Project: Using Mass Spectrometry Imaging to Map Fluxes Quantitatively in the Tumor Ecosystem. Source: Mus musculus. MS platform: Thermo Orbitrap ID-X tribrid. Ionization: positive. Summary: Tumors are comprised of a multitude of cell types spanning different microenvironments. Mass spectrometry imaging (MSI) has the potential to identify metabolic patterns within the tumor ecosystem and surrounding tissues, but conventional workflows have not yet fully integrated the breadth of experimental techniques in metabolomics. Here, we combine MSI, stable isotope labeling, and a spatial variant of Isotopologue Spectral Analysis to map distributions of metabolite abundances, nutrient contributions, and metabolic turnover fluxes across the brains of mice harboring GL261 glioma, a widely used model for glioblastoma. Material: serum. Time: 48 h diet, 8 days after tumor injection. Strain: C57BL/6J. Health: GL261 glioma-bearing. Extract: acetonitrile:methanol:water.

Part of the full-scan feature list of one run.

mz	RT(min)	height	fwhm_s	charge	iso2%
242.223	6.53	6.5e4	11	-	-
222.149	6.53	6.5e4	13	-	-
317.134	6.53	6.5e4	11	-	-
191.040	6.53	6.5e4	15	-	-
150.080	6.53	6.3e4	11	-	-
279.101	6.53	6.3e4	9	-	-
129.102	6.53	6.2e4	11	-	-
172.133	6.53	6.1e4	13	-	-
82.056	6.53	5.9e4	9	-	-
137.096	6.53	5.8e4	9	-	-
300.169	6.53	5.7e4	6	-	-
109.101	6.53	5.7e4	13	-	-
108.081	6.53	5.6e4	15	-	-
96.044	6.53	5.5e4	13	-	-
123.117	6.53	5.5e4	13	-	-
239.139	6.53	5.5e4	431	-	-
160.097	6.53	5.4e4	9	-	-
282.279	6.53	5.4e4	13	-	-
315.127	6.53	5.3e4	11	-	-
204.123	6.53	5.3e4	15	-	-
110.060	6.53	5.1e4	13	-	-
81.070	6.53	5.1e4	9	-	-
320.144	6.53	5.1e4	9	-	-
112.076	6.53	5.0e4	9	-	-
290.269	6.53	4.9e4	9	-	-
155.107	6.53	4.9e4	11	-	-
109.065	6.53	4.9e4	13	-	-
227.201	6.53	4.8e4	9	-	-
316.131	6.53	4.8e4	9	-	-
167.107	6.53	4.7e4	11	-	-
139.050	6.53	4.7e4	13	-	-
239.149	6.53	4.7e4	11	-	-
164.107	6.53	4.6e4	11	-	-
186.112	6.53	4.6e4	9	-	-
195.138	6.53	4.5e4	13	-	-
88.039	6.53	4.5e4	9	-	-
445.234	6.53	4.5e4	11	-	-
237.911	6.53	4.4e4	11	-	-
201.102	6.53	4.4e4	103	-	-
196.133	6.53	4.3e4	9	-	-
